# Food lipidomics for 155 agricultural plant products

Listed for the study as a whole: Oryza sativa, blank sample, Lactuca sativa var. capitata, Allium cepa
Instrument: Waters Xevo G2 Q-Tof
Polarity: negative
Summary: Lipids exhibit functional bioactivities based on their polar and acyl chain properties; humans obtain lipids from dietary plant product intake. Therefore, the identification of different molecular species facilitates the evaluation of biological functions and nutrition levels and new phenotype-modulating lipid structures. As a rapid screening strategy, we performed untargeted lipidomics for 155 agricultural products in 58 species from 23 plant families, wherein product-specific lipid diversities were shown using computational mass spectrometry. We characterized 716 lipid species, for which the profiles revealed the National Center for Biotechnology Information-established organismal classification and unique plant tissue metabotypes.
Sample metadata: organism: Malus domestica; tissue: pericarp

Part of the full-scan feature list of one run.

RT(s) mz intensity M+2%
3 220.842 1.2e2 -
3 339.918 2.1e2 -
4 243.902 1.4e2 -
5 341.058 3.2e2 -
5 137.009 2.9e2 -
5 206.977 2.8e2 -
5 133.013 2.8e2 -
5 134.040 1.7e2 -
5 180.916 2.8e2 -
6 107.028 1.4e2 -
6 305.938 3.9e2 -
6 187.861 3.4e2 -
6 189.861 2.5e2 -
7 162.838 4.5e2 -
7 199.806 3.5e2 -
7 214.884 2.9e2 -
7 210.951 3.5e2 -
8 318.716 1.7e2 -
8 199.803 3.6e2 -
8 187.866 2.8e2 -
8 146.939 2.5e2 -
8 134.036 1.6e2 -
8 109.037 5.1e2 -
8 144.924 3.5e2 -
9 100.931 2.3e2 -
9 121.038 2.1e2 -
9 141.870 1.9e2 -
9 134.865 2.7e2 -
9 168.892 2.6e2 -
9 322.717 1.9e2 -
9 320.720 3.2e2 -
9 142.883 1.8e2 -
10 160.842 3.2e2 -
10 167.879 1.0e2 -
11 195.814 5.3e2 -
11 261.893 3.1e2 -
12 141.870 1.8e2 -
12 324.707 1.4e2 -
12 142.879 1.2e2 -
12 197.806 3.1e2 -
13 303.940 2.4e2 -
13 132.872 1.1e2 -
13 206.975 4.0e2 -
13 295.049 2.9e2 -
14 475.135 2.4e2 -
16 912.198 5.9e2 -
16 491.127 5.5e2 -
16 497.079 4.3e2 -
16 285.041 3.9e2 -
18 595.132 5.7e2 -
18 863.194 3.4e2 -
21 459.230 3.9e2 -
21 107.026 2.1e2 -
22 134.035 3.5e2 -
24 413.225 1.4e2 -
24 142.882 1.1e2 -
25 134.866 5.8e2 -
25 132.870 5.0e2 -
25 178.977 3.3e2 -
26 503.337 3.8e2 -
26 191.057 3.5e2 -
26 182.835 1.4e2 -
26 134.871 2.3e2 -
27 521.358 2.0e2 -
27 464.087 4.6e2 -
27 609.131 3.1e2 -
27 519.323 2.1e2 -
27 142.881 2.2e2 -
27 517.317 1.7e2 -
27 290.990 4.6e2 -
28 116.008 1.4e2 -
28 187.949 2.8e2 -
28 318.717 1.4e2 -
28 597.108 3.5e2 -
28 567.100 3.5e2 -
28 102.947 1.2e2 -
29 109.040 4.8e2 -
29 129.018 3.0e2 -
29 221.902 2.9e2 -
29 132.869 2.3e2 -
29 505.099 4.5e2 -
29 245.093 4.1e2 -
29 447.099 3.7e2 -
29 209.158 1.8e2 -
29 353.088 5.5e2 -
29 144.879 2.4e2 -
30 225.963 2.8e2 -
30 504.344 2.8e2 -
30 182.839 2.0e2 -
31 320.720 4.5e2 -
31 485.333 2.0e2 -
31 191.017 2.0e2 -
31 434.084 2.0e2 -
31 135.021 1.3e2 -
31 290.997 2.5e2 -
32 134.019 5.3e2 -
32 345.966 4.2e2 -
32 109.037 4.0e2 -
32 225.955 2.7e2 -
32 488.353 4.3e2 -
32 447.095 3.5e2 -
32 517.323 2.6e2 -
32 121.039 1.6e2 -
33 116.005 2.4e2 -
33 107.024 1.3e2 -
34 137.010 1.7e2 -
34 100.933 4.5e2 -
34 322.711 2.3e2 -
34 567.099 1.4e2 -
34 324.710 1.2e2 -
34 231.927 1.1e2 -
35 425.341 3.0e2 -
35 148.037 2.5e2 -
35 245.094 1.7e2 -
36 506.355 1.8e2 -
36 374.881 1.4e2 -
37 161.047 4.2e2 -
37 345.956 2.8e2 -
37 183.944 4.0e2 -
37 433.078 4.6e2 -
37 135.018 3.3e2 -
37 560.287 1.8e2 -
37 191.022 3.0e2 -
37 486.331 2.6e2 -
37 342.934 1.3e2 -
38 322.717 4.2e2 -
38 109.042 3.8e2 -
38 227.936 3.0e2 -
39 225.960 3.8e2 -
39 221.907 2.8e2 -
39 187.942 2.2e2 -
39 305.001 1.6e2 -
39 324.718 3.1e2 -
39 320.952 2.3e2 -
40 121.040 2.0e2 -
40 119.022 1.7e2 -
40 100.932 3.2e2 -
40 513.266 2.3e2 -
40 471.346 2.3e2 -
40 181.969 4.2e2 -
40 155.952 1.7e2 -
41 504.341 4.6e2 -
41 353.082 1.9e2 -
41 123.057 1.5e2 -
41 129.020 3.7e2 -
41 560.295 2.1e2 -
42 322.714 4.9e2 -
42 161.047 1.5e2 -
42 126.948 1.3e2 -
42 505.105 1.2e2 -
42 275.021 3.6e2 -
42 222.909 2.6e2 -
42 519.327 4.0e2 -
42 320.969 1.6e2 -
42 107.024 1.9e2 -
43 463.087 6.0e2 -
43 320.949 3.2e2 -
43 485.330 4.9e2 -
43 191.022 2.7e2 -
43 486.332 3.6e2 -
43 137.007 3.1e2 -
43 289.017 2.6e2 -
43 106.041 1.9e2 -
43 235.918 1.6e2 -
43 161.041 1.5e2 -
44 433.081 4.0e2 -
44 471.346 3.6e2 -
44 121.040 2.9e2 -
44 667.383 1.1e2 -
44 293.175 3.9e2 -
44 227.935 1.9e2 -
44 334.966 1.2e2 -
45 109.041 4.4e2 -
45 517.332 4.2e2 -
45 324.716 2.0e2 -
45 322.712 2.7e2 -
45 148.032 2.3e2 -
45 155.952 1.6e2 -
45 100.934 3.5e2 -
45 559.267 2.3e2 -
45 135.021 1.6e2 -
46 463.082 3.9e2 -
46 148.035 2.2e2 -
46 182.840 1.8e2 -
46 187.939 4.0e2 -
47 148.052 2.2e2 -
47 161.046 2.1e2 -
47 129.015 1.6e2 -
47 319.954 1.3e2 -
47 320.958 2.9e2 -
47 99.926 1.7e2 -
47 499.309 1.4e2 -
47 122.036 2.3e2 -
47 471.336 2.2e2 -
47 183.946 1.1e2 -
47 109.042 5.0e2 -
47 177.914 2.7e2 -
48 519.328 1.0e2 -
48 134.037 2.6e2 -
48 320.949 2.0e2 -
48 290.993 2.8e2 -
48 221.901 3.4e2 -
48 332.949 3.2e2 -
48 320.954 2.5e2 -
48 144.882 2.3e2 -
49 322.710 4.1e2 -
49 472.360 2.6e2 -
49 191.017 2.8e2 -
49 289.024 1.8e2 -
50 469.337 2.6e2 -
50 518.316 1.6e2 -
50 181.969 3.6e2 -
50 320.720 3.1e2 -
51 517.322 4.2e2 -
51 222.907 2.3e2 -
51 137.012 3.8e2 -
51 107.027 2.0e2 -
51 116.008 1.2e2 -
51 499.317 1.0e2 -
51 109.042 3.8e2 -
51 324.712 2.6e2 -
51 181.965 2.4e2 -
52 547.331 2.6e2 -
52 463.089 5.1e2 -
52 134.018 3.6e2 -
52 504.340 2.8e2 -
52 433.076 2.2e2 -
52 130.041 2.0e2 -
52 353.095 1.6e2 -
52 136.051 2.2e2 -
53 129.022 3.5e2 -
53 433.089 3.0e2 -
53 221.902 2.6e2 -
53 225.954 1.7e2 -
53 101.936 1.0e2 -
53 121.040 2.2e2 -
53 129.017 1.5e2 -
54 191.020 1.9e2 -
54 505.345 2.2e2 -
55 134.020 2.9e2 -
55 989.676 6.1e2 -
55 135.017 3.6e2 -
55 161.040 1.5e2 -
56 503.327 5.7e2 -
56 583.372 4.9e2 -
56 1065.591 4.8e2 35
56 633.376 2.0e2 -
56 222.911 1.4e2 -
57 606.395 1.8e2 -
57 615.393 1.8e2 -
57 663.314 1.7e2 -
57 1552.919 1.7e2 -
58 129.020 2.4e2 -
58 142.043 1.8e2 -
58 182.838 1.7e2 -
58 148.050 1.5e2 -
58 353.088 1.0e2 -
59 472.357 5.8e2 -
59 191.018 5.5e2 -
59 587.269 4.4e2 -
59 597.389 1.1e2 -
60 998.684 5.9e2 -
60 650.377 5.0e2 -
60 1134.668 3.8e2 -
60 265.148 2.8e2 -
61 1517.976 5.9e2 -
61 631.211 5.3e2 -
61 572.321 5.1e2 -
61 783.403 3.9e2 -
61 505.353 3.8e2 -
61 524.321 3.1e2 -
61 525.312 2.3e2 -
61 1075.612 1.7e2 -
61 675.284 5.4e2 -
61 585.322 2.7e2 -
61 574.386 2.6e2 -
61 1521.967 2.6e2 -
61 1127.570 1.6e2 -
62 649.376 4.9e2 -
62 633.265 2.7e2 -
63 973.691 4.1e2 -
63 134.017 4.0e2 -
63 625.401 3.7e2 -
63 588.271 2.8e2 -
63 583.323 1.3e2 -
63 1165.649 2.9e2 -
63 136.051 2.1e2 -
63 129.020 1.4e2 -
64 472.350 5.4e2 -
64 433.083 2.4e2 -
64 483.317 2.1e2 -
64 332.949 1.6e2 -
64 517.305 1.6e2 -
65 100.934 6.0e2 -
65 331.950 5.6e2 -
65 100.931 3.8e2 -
65 730.249 3.0e2 -
65 187.940 1.5e2 -
66 673.269 4.5e2 -
67 1063.556 5.4e2 -
67 1548.885 2.2e2 -
67 1100.541 2.1e2 -
68 111.010 5.2e2 -
68 463.089 3.4e2 -
68 614.247 2.8e2 -
68 1479.979 2.7e2 -
68 625.382 1.9e2 -
68 144.879 1.7e2 -
69 613.387 3.6e2 -
69 1516.911 3.4e2 -
69 1088.609 2.9e2 -
69 1546.916 2.6e2 -
69 1529.952 1.8e2 -
69 628.201 1.8e2 -
69 584.380 1.7e2 -
70 521.303 5.5e2 -
70 631.252 3.8e2 -
70 646.166 3.7e2 -
70 566.357 3.6e2 -
70 425.338 2.8e2 -
70 573.352 2.8e2 -
70 581.312 2.5e2 -
70 611.204 2.4e2 -
71 1062.551 5.6e2 -
71 604.372 5.4e2 -
71 608.365 4.0e2 -
71 1496.939 3.3e2 -
71 1554.937 3.3e2 -
72 1129.645 5.8e2 -
72 612.375 3.2e2 -
72 1171.618 1.7e2 -
73 1515.922 4.4e2 -
73 650.377 3.3e2 -
73 583.368 3.2e2 -
73 553.314 2.8e2 -
73 1113.590 2.7e2 -
73 1123.558 1.8e2 -
73 483.319 1.8e2 -
73 290.988 1.7e2 -
73 101.935 1.0e2 -
73 672.262 5.1e2 -
73 673.261 4.5e2 -
73 647.176 2.4e2 -
73 643.299 1.6e2 -
74 473.358 4.4e2 -
75 669.362 4.5e2 -
75 648.168 3.6e2 -
75 109.042 3.1e2 -
75 311.166 5.0e2 -
75 501.318 4.1e2 -
75 1137.727 4.0e2 -
75 650.386 2.6e2 -
75 99.926 1.4e2 -
76 148.055 1.7e2 -
77 331.946 4.6e2 -
77 670.360 2.3e2 -
77 628.206 1.7e2 -
77 222.906 1.4e2 -
77 322.713 2.9e2 -
78 505.344 5.2e2 -
78 566.341 4.1e2 -
78 134.020 2.4e2 -
78 768.394 2.2e2 -
78 488.345 5.3e2 -
78 158.972 5.0e2 -
78 161.049 1.2e2 -
78 121.041 1.0e2 -
79 469.337 5.9e2 -
79 652.386 2.6e2 -
79 502.331 1.8e2 -
79 671.349 1.7e2 -
79 148.033 1.4e2 -
79 221.902 5.2e2 -
79 295.233 2.3e2 -
80 680.398 2.5e2 -
80 223.903 1.5e2 -
80 703.271 1.0e2 -
80 651.386 3.0e2 -
80 630.188 2.0e2 -
80 116.926 1.5e2 -
80 649.385 3.4e2 -
80 489.354 2.4e2 -
80 529.362 1.9e2 -
80 215.934 1.4e2 -
81 197.810 2.7e2 -
81 222.905 2.3e2 -
81 484.314 2.3e2 -
81 322.720 3.6e2 -
81 527.336 1.1e2 -
81 529.345 3.0e2 -
81 187.944 2.1e2 -
81 181.967 1.6e2 -
82 488.342 4.2e2 -
82 458.341 2.1e2 -
82 182.833 1.8e2 -
82 345.963 1.7e2 -
82 148.037 1.4e2 -
82 134.015 1.4e2 -
82 651.391 3.2e2 -
83 109.039 5.4e2 -
